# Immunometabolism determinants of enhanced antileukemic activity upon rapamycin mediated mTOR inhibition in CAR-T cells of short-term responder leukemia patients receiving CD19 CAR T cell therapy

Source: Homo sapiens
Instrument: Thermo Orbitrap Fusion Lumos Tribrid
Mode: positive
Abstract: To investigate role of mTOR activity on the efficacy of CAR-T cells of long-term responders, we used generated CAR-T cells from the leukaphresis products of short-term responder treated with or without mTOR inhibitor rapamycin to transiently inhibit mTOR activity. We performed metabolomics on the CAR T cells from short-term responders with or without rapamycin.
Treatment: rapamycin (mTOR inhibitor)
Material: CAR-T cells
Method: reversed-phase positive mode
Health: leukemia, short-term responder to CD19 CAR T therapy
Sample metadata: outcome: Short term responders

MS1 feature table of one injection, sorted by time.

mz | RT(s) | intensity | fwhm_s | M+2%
410.275 | 685 | 2.8e5 | 13 | -
242.175 | 686 | 1.4e6 | 6 | -
282.168 | 687 | 4.8e5 | 5 | -
309.227 | 688 | 1.0e6 | 6 | -
331.209 | 688 | 6.3e5 | 6 | -
167.013 | 688 | 5.7e5 | 197 | -
260.186 | 688 | 3.5e5 | 12 | -
276.181 | 688 | 2.9e5 | 19 | -
332.225 | 688 | 2.8e5 | 47 | -
355.063 | 688 | 4.7e5 | 6 | -
207.159 | 689 | 3.3e5 | 4 | -
285.206 | 691 | 3.4e5 | 12 | -
152.016 | 691 | 1.5e6 | 5 | -
202.180 | 692 | 2.9e5 | 3 | -
237.110 | 693 | 4.7e5 | 6 | -
215.128 | 693 | 7.1e5 | 5 | -
233.079 | 693 | 3.7e5 | 5 | -
318.228 | 694 | 4.5e5 | 14 | -
144.138 | 695 | 1.3e6 | 6 | -
327.160 | 695 | 5.4e5 | 60 | -
381.172 | 698 | 6.5e5 | 5 | -
311.165 | 699 | 1.0e6 | 60 | -
123.040 | 699 | 4.4e5 | 143 | -
348.238 | 699 | 4.2e5 | 17 | -
335.147 | 700 | 6.9e5 | 9 | -
309.149 | 700 | 5.4e5 | 58 | -
244.191 | 700 | 4.5e5 | 24 | -
385.147 | 700 | 8.1e5 | 4 | -
270.160 | 700 | 3.9e5 | 49 | -
380.191 | 701 | 4.7e5 | 4 | -
256.154 | 702 | 3.0e5 | 19 | -
232.155 | 703 | 2.9e5 | 4 | -
217.957 | 704 | 3.9e5 | 5 | -
271.172 | 704 | 1.7e6 | 63 | -
251.146 | 704 | 4.2e5 | 55 | -
242.175 | 705 | 8.0e5 | 5 | -
264.157 | 706 | 3.3e5 | 4 | -
283.190 | 707 | 1.7e6 | 15 | -
323.184 | 707 | 1.1e6 | 37 | -
253.162 | 708 | 7.5e5 | 54 | -
252.157 | 709 | 1.6e6 | 4 | -
262.238 | 709 | 6.1e5 | 4 | -
166.159 | 709 | 4.0e5 | 4 | -
256.191 | 709 | 1.6e6 | 6 | -
184.170 | 709 | 5.4e5 | 4 | -
296.184 | 710 | 4.0e5 | 6 | -
339.179 | 711 | 4.5e5 | 49 | -
222.147 | 712 | 8.3e5 | 6 | -
183.138 | 712 | 3.4e5 | 10 | -
365.157 | 712 | 3.2e5 | 89 | -
274.201 | 713 | 3.1e5 | 12 | -
258.170 | 714 | 4.8e5 | 11 | -
367.269 | 715 | 6.1e5 | 6 | -
353.145 | 715 | 3.7e5 | 3 | -
384.295 | 716 | 8.1e5 | 6 | -
277.107 | 716 | 5.5e5 | 5 | -
389.251 | 716 | 4.9e5 | 5 | -
334.222 | 716 | 7.5e5 | 25 | -
136.022 | 716 | 4.1e5 | 17 | -
315.179 | 716 | 3.6e5 | 23 | -
363.178 | 717 | 4.5e5 | 71 | -
216.196 | 718 | 9.9e5 | 4 | -
314.196 | 719 | 2.8e5 | 12 | -
358.222 | 720 | 4.1e5 | 42 | -
342.221 | 720 | 3.0e5 | 3 | -
229.144 | 721 | 7.7e5 | 5 | -
316.212 | 722 | 8.0e5 | 22 | -
281.175 | 722 | 1.2e6 | 36 | -
263.164 | 722 | 9.2e5 | 14 | -
382.280 | 722 | 2.8e5 | 6 | -
321.167 | 723 | 1.6e6 | 24 | -
272.186 | 723 | 3.0e5 | 8 | -
102.034 | 724 | 5.1e5 | 128 | -
258.206 | 724 | 6.5e5 | 25 | -
199.133 | 725 | 2.9e5 | 42 | -
339.184 | 727 | 7.2e5 | 4 | -
241.180 | 728 | 4.2e5 | 12 | -
324.144 | 728 | 2.9e5 | 3 | -
311.269 | 728 | 1.5e6 | 4 | -
359.206 | 729 | 2.8e5 | 17 | -
213.148 | 729 | 1.0e6 | 19 | -
471.183 | 729 | 8.0e5 | 5 | -
466.228 | 729 | 5.1e5 | 5 | -
413.178 | 729 | 4.8e5 | 32 | -
230.175 | 730 | 9.3e5 | 5 | -
257.057 | 731 | 1.7e6 | 4 | -
274.084 | 731 | 9.3e5 | 4 | -
279.039 | 731 | 7.2e5 | 4 | -
159.080 | 731 | 4.9e5 | 4 | -
323.147 | 731 | 1.3e6 | 8 | -
345.131 | 731 | 2.9e5 | 11 | -
408.223 | 732 | 7.3e5 | 15 | -
208.170 | 732 | 2.9e5 | 3 | -
270.185 | 733 | 1.1e6 | 4 | -
180.175 | 733 | 8.7e5 | 5 | -
176.143 | 733 | 3.0e5 | 3 | -
299.185 | 733 | 5.5e5 | 32 | -
163.148 | 733 | 5.5e5 | 5 | -
181.159 | 733 | 4.1e5 | 8 | -
395.168 | 733 | 3.3e5 | 63 | -
445.241 | 733 | 3.2e5 | 30 | -
353.231 | 733 | 2.9e5 | 16 | -
227.164 | 736 | 4.2e5 | 11 | -
253.105 | 736 | 4.6e5 | 7 | -
214.253 | 737 | 1.2e6 | 10 | -
183.138 | 737 | 2.9e5 | 30 | -
179.143 | 738 | 5.0e5 | 10 | -
300.181 | 738 | 4.1e5 | 14 | -
232.191 | 739 | 4.1e5 | 4 | -
425.311 | 739 | 3.6e5 | 5 | -
200.237 | 740 | 1.4e6 | 4 | -
442.337 | 740 | 1.3e6 | 6 | -
297.186 | 740 | 7.1e5 | 60 | -
215.164 | 740 | 4.7e5 | 6 | -
236.162 | 740 | 1.7e6 | 5 | -
327.142 | 740 | 1.2e6 | 12 | -
197.154 | 740 | 9.2e5 | 8 | -
350.217 | 740 | 7.1e5 | 12 | -
415.232 | 740 | 3.3e5 | 22 | -
230.248 | 741 | 1.5e6 | 4 | -
322.186 | 741 | 1.2e6 | 9 | -
284.961 | 741 | 7.1e5 | 5 | -
286.958 | 741 | 6.8e5 | 4 | -
396.223 | 743 | 7.2e5 | 17 | -
470.259 | 743 | 4.4e5 | 8 | -
439.194 | 743 | 3.1e5 | 73 | -
424.254 | 743 | 2.9e5 | 22 | -
401.178 | 744 | 1.2e6 | 15 | -
383.168 | 744 | 4.1e5 | 42 | -
268.191 | 745 | 5.1e5 | 4 | -
475.215 | 745 | 4.7e5 | 18 | -
304.212 | 745 | 4.0e5 | 40 | -
243.159 | 745 | 8.2e5 | 5 | -
238.180 | 745 | 3.9e5 | 4 | -
373.220 | 745 | 3.1e5 | 7 | -
272.258 | 746 | 1.0e6 | 4 | -
256.191 | 746 | 3.9e5 | 4 | -
227.146 | 746 | 2.9e5 | 58 | -
254.248 | 746 | 2.9e5 | 3 | -
228.196 | 747 | 3.0e5 | 3 | -
440.322 | 747 | 4.0e5 | 5 | -
409.184 | 747 | 2.8e5 | 83 | -
200.237 | 748 | 7.9e5 | 4 | -
349.162 | 748 | 4.5e5 | 7 | -
417.210 | 748 | 3.3e5 | 75 | -
364.233 | 748 | 1.1e6 | 14 | -
344.207 | 748 | 1.1e6 | 5 | -
383.174 | 748 | 9.1e5 | 4 | -
302.196 | 748 | 7.6e5 | 11 | -
167.143 | 748 | 4.9e5 | 8 | -
225.185 | 748 | 3.6e5 | 27 | -
185.154 | 748 | 3.1e5 | 10 | -
370.192 | 748 | 3.1e5 | 41 | -
351.215 | 749 | 1.1e6 | 35 | -
392.264 | 749 | 4.2e5 | 26 | -
471.258 | 749 | 3.0e5 | 37 | -
330.227 | 749 | 2.9e5 | 29 | -
311.222 | 750 | 1.3e6 | 22 | -
288.290 | 750 | 4.0e5 | 3 | -
167.070 | 750 | 3.0e5 | 67 | -
213.131 | 750 | 2.9e5 | 8 | -
293.137 | 750 | 4.3e5 | 113 | -
379.173 | 750 | 3.7e5 | 95 | -
261.110 | 751 | 6.5e5 | 4 | -
408.259 | 751 | 5.4e5 | 22 | -
386.187 | 751 | 4.6e5 | 22 | -
163.075 | 751 | 3.2e5 | 20 | -
557.220 | 752 | 6.2e5 | 4 | -
214.253 | 752 | 1.3e6 | 4 | -
552.265 | 752 | 4.7e5 | 4 | -
475.251 | 752 | 3.1e5 | 30 | -
199.169 | 753 | 1.2e6 | 61 | -
271.190 | 753 | 5.5e5 | 15 | -
401.158 | 753 | 3.4e5 | 16 | -
313.181 | 754 | 4.8e5 | 38 | -
444.228 | 754 | 4.1e5 | 62 | -
288.217 | 754 | 3.1e5 | 16 | -
240.196 | 754 | 5.6e5 | 4 | -
300.217 | 754 | 3.2e5 | 16 | -
258.206 | 755 | 4.5e5 | 5 | -
288.290 | 755 | 3.3e5 | 3 | -
230.248 | 755 | 8.9e5 | 4 | -
271.227 | 755 | 3.4e5 | 7 | -
518.265 | 756 | 3.1e5 | 19 | -
295.170 | 757 | 1.1e6 | 64 | -
258.196 | 757 | 6.3e5 | 46 | -
378.249 | 757 | 3.2e5 | 31 | -
297.170 | 758 | 1.0e6 | 8 | -
263.164 | 758 | 8.3e5 | 6 | -
365.194 | 759 | 6.8e5 | 98 | -
533.257 | 759 | 6.0e5 | 30 | -
360.238 | 759 | 4.8e5 | 59 | -
219.095 | 759 | 3.0e5 | 3 | -
256.181 | 760 | 1.3e6 | 58 | -
274.201 | 760 | 4.3e5 | 7 | -
407.205 | 760 | 3.7e5 | 78 | -
342.227 | 760 | 2.9e5 | 18 | -
374.254 | 760 | 2.8e5 | 19 | -
591.298 | 761 | 4.2e5 | 35 | -
192.138 | 762 | 5.1e5 | 4 | -
500.379 | 762 | 1.5e6 | 6 | -
291.196 | 762 | 8.9e5 | 12 | -
227.164 | 762 | 4.3e5 | 25 | -
587.304 | 762 | 3.6e5 | 70 | -
446.275 | 762 | 2.9e5 | 7 | -
344.243 | 763 | 8.3e5 | 12 | -
575.304 | 763 | 5.5e5 | 50 | -
349.199 | 764 | 1.2e6 | 41 | -
327.217 | 764 | 5.5e5 | 42 | -
362.181 | 764 | 3.7e5 | 5 | -
502.269 | 764 | 3.2e5 | 30 | -
451.231 | 765 | 5.1e5 | 9 | -
211.169 | 765 | 1.1e6 | 6 | -
175.148 | 765 | 6.5e5 | 6 | -
429.248 | 765 | 4.7e5 | 7 | -
183.174 | 765 | 3.4e5 | 48 | -
193.159 | 766 | 8.8e5 | 6 | -
239.201 | 766 | 5.1e5 | 13 | -
229.180 | 766 | 4.2e5 | 6 | -
300.181 | 766 | 3.2e5 | 18 | -
301.076 | 767 | 1.8e6 | 4 | -
191.143 | 767 | 3.7e5 | 20 | -
203.143 | 767 | 3.0e5 | 15 | -
557.179 | 767 | 4.5e5 | 2 | -
251.201 | 768 | 1.7e6 | 7 | -
257.175 | 768 | 9.5e5 | 5 | -
302.233 | 768 | 6.9e5 | 16 | -
293.109 | 768 | 5.0e5 | 4 | -
279.158 | 769 | 5.7e5 | 71 | -
302.306 | 769 | 1.1e6 | 4 | -
411.237 | 769 | 5.1e5 | 72 | -
426.306 | 769 | 3.0e5 | 4 | -
343.188 | 770 | 7.0e5 | 4 | -
498.364 | 770 | 4.8e5 | 4 | -
511.251 | 770 | 5.0e5 | 114 | -
316.176 | 770 | 3.6e5 | 56 | -
107.086 | 770 | 3.0e5 | 30 | -
559.309 | 771 | 5.6e5 | 51 | -
262.178 | 772 | 1.4e6 | 4 | -
223.169 | 772 | 1.0e6 | 8 | -
649.340 | 772 | 2.8e5 | 20 | -
300.217 | 773 | 3.9e5 | 7 | -
239.183 | 773 | 1.1e6 | 55 | -
224.064 | 773 | 6.0e5 | 4 | -
248.059 | 773 | 5.3e5 | 4 | -
272.186 | 773 | 4.8e5 | 4 | -
225.061 | 773 | 4.3e5 | 4 | -
225.043 | 773 | 3.7e5 | 3 | -
343.211 | 773 | 3.4e5 | 48 | -
291.158 | 773 | 2.9e5 | 56 | -
485.236 | 774 | 3.9e5 | 65 | -
462.270 | 774 | 3.4e5 | 21 | -
343.295 | 775 | 7.1e5 | 5 | -
225.149 | 775 | 7.0e5 | 7 | -
254.211 | 775 | 5.6e5 | 4 | -
527.283 | 775 | 3.3e5 | 53 | -
415.232 | 775 | 3.3e5 | 44 | -
272.222 | 776 | 5.0e5 | 6 | -
240.232 | 776 | 3.5e5 | 4 | -
155.070 | 776 | 2.9e5 | 27 | -
221.154 | 777 | 5.9e5 | 9 | -
305.174 | 777 | 3.7e5 | 39 | -
153.127 | 777 | 3.3e5 | 76 | -
427.268 | 777 | 3.0e5 | 28 | -
273.188 | 778 | 9.1e5 | 63 | -
249.148 | 778 | 5.4e5 | 46 | -
543.314 | 778 | 3.2e5 | 22 | -
617.351 | 778 | 3.0e5 | 11 | -
330.227 | 778 | 3.5e5 | 45 | -
647.325 | 778 | 2.8e5 | 8 | -
341.232 | 778 | 2.8e5 | 7 | -
279.232 | 779 | 1.2e6 | 6 | -
355.246 | 779 | 1.2e6 | 4 | -
333.264 | 779 | 9.0e5 | 4 | -
527.246 | 779 | 2.9e5 | 10 | -
413.253 | 780 | 1.5e6 | 4 | -
297.243 | 780 | 9.1e5 | 5 | -
435.236 | 780 | 7.1e5 | 6 | -
395.242 | 780 | 6.1e5 | 8 | -
430.280 | 780 | 5.7e5 | 6 | -
221.117 | 780 | 3.0e5 | 34 | -
399.237 | 780 | 4.0e5 | 47 | -
323.221 | 780 | 3.1e5 | 14 | -
165.127 | 780 | 3.0e5 | 34 | -
349.162 | 780 | 2.9e5 | 4 | -
506.296 | 781 | 3.6e5 | 42 | -
633.345 | 781 | 3.5e5 | 33 | -
393.189 | 781 | 3.1e5 | 91 | -
558.421 | 782 | 1.2e6 | 6 | -
307.153 | 782 | 6.5e5 | 7 | -
249.185 | 782 | 5.6e5 | 35 | -
304.300 | 782 | 4.2e5 | 3 | -
339.216 | 782 | 3.8e5 | 95 | -
457.204 | 782 | 3.1e5 | 81 | -
243.123 | 782 | 3.1e5 | 14 | -
418.280 | 782 | 2.9e5 | 9 | -
328.248 | 782 | 2.9e5 | 6 | -
432.238 | 782 | 1.3e6 | 4 | -
285.206 | 782 | 9.7e5 | 21 | -
105.070 | 782 | 2.9e5 | 3 | -
265.105 | 783 | 3.6e5 | 17 | -
371.279 | 784 | 4.8e5 | 4 | -
412.321 | 784 | 4.7e5 | 3 | -
411.272 | 784 | 4.4e5 | 8 | -
226.123 | 785 | 7.8e5 | 4 | -
423.237 | 785 | 5.7e5 | 137 | -
171.138 | 785 | 3.3e5 | 3 | -
495.257 | 786 | 5.0e5 | 99 | -
145.101 | 786 | 2.8e5 | 62 | -
149.023 | 787 | 1.2e6 | 4 | -
177.055 | 787 | 6.7e5 | 4 | -
241.180 | 787 | 4.2e5 | 50 | -
223.096 | 787 | 4.0e5 | 4 | -
263.201 | 787 | 3.2e5 | 8 | -
269.211 | 787 | 1.5e6 | 6 | -
217.122 | 787 | 3.5e5 | 12 | -
167.070 | 787 | 2.8e5 | 21 | -
277.179 | 788 | 9.1e5 | 8 | -
573.288 | 788 | 5.5e5 | 125 | -
177.091 | 788 | 3.2e5 | 26 | -
283.227 | 788 | 2.9e5 | 10 | -
263.164 | 788 | 9.7e5 | 6 | -
485.272 | 788 | 6.2e5 | 60 | -
321.205 | 788 | 4.6e5 | 18 | -
242.212 | 789 | 9.1e5 | 8 | -
449.149 | 790 | 5.6e5 | 9 | -
341.232 | 790 | 4.4e5 | 10 | -
272.258 | 790 | 3.7e5 | 4 | -
534.327 | 790 | 2.9e5 | 5 | -
395.168 | 791 | 3.7e5 | 24 | -
556.405 | 791 | 3.4e5 | 5 | -
363.216 | 791 | 3.1e5 | 32 | -
451.269 | 791 | 2.9e5 | 28 | -
408.259 | 792 | 3.3e5 | 10 | -
768.537 | 793 | 7.3e5 | 3 | -
335.184 | 793 | 5.0e5 | 94 | -
449.348 | 793 | 4.9e5 | 4 | -
374.254 | 793 | 3.3e5 | 48 | -
432.238 | 793 | 2.9e5 | 2 | -
589.283 | 793 | 2.8e5 | 6 | -
237.112 | 794 | 6.4e5 | 7 | -
437.194 | 794 | 4.2e5 | 4 | -
595.309 | 794 | 3.3e5 | 24 | -
365.157 | 794 | 2.8e5 | 17 | -
333.167 | 795 | 9.6e5 | 4 | -
276.193 | 795 | 8.4e5 | 4 | -
171.138 | 795 | 7.7e5 | 5 | -
191.179 | 795 | 4.2e5 | 5 | -
272.222 | 795 | 3.7e5 | 9 | -
300.253 | 795 | 3.0e5 | 5 | -
477.230 | 795 | 2.9e5 | 32 | -
267.121 | 796 | 8.5e5 | 7 | -
331.002 | 796 | 7.9e5 | 5 | -
285.132 | 796 | 5.0e5 | 39 | -
337.200 | 796 | 4.9e5 | 81 | -
502.293 | 796 | 3.6e5 | 5 | -
256.199 | 796 | 3.5e5 | 4 | -
219.174 | 796 | 3.3e5 | 18 | -
251.000 | 796 | 2.9e5 | 2 | -
172.170 | 796 | 4.7e5 | 6 | -
543.315 | 796 | 3.5e5 | 11 | -
404.228 | 796 | 3.1e5 | 20 | -
233.154 | 796 | 3.0e5 | 10 | -
167.070 | 796 | 3.0e5 | 3 | -
269.211 | 797 | 1.4e6 | 7 | -
526.287 | 797 | 4.3e5 | 7 | -
419.242 | 797 | 3.3e5 | 4 | -
379.173 | 797 | 3.2e5 | 19 | -
464.285 | 797 | 3.1e5 | 49 | -
333.205 | 797 | 3.1e5 | 17 | -
279.121 | 797 | 3.1e5 | 65 | -
279.195 | 798 | 4.5e5 | 88 | -
216.138 | 798 | 4.4e5 | 3 | -
555.277 | 799 | 4.7e5 | 100 | -
460.291 | 799 | 3.7e5 | 41 | -
257.175 | 799 | 3.3e5 | 6 | -
469.278 | 799 | 3.0e5 | 12 | -
616.463 | 799 | 1.1e6 | 6 | -
297.133 | 799 | 8.4e5 | 22 | -
432.259 | 799 | 5.1e5 | 55 | -
297.206 | 799 | 4.8e5 | 68 | -
553.299 | 799 | 4.5e5 | 98 | -
457.205 | 799 | 4.1e5 | 18 | -
453.189 | 799 | 4.0e5 | 5 | -
431.206 | 799 | 3.8e5 | 6 | -
292.176 | 799 | 3.0e5 | 13 | -
430.244 | 799 | 2.9e5 | 6 | -
515.246 | 800 | 5.5e5 | 45 | -
510.291 | 800 | 3.7e5 | 61 | -
527.284 | 800 | 3.3e5 | 21 | -
334.222 | 800 | 3.3e5 | 7 | -
480.281 | 800 | 3.2e5 | 6 | -
378.249 | 800 | 3.1e5 | 30 | -
330.191 | 800 | 3.1e5 | 12 | -
422.275 | 800 | 2.8e5 | 25 | -
183.138 | 801 | 3.0e5 | 51 | -
283.190 | 801 | 1.6e6 | 6 | -
421.259 | 801 | 3.6e5 | 56 | -
806.569 | 801 | 3.1e5 | 6 | -
448.165 | 802 | 1.1e6 | 4 | -
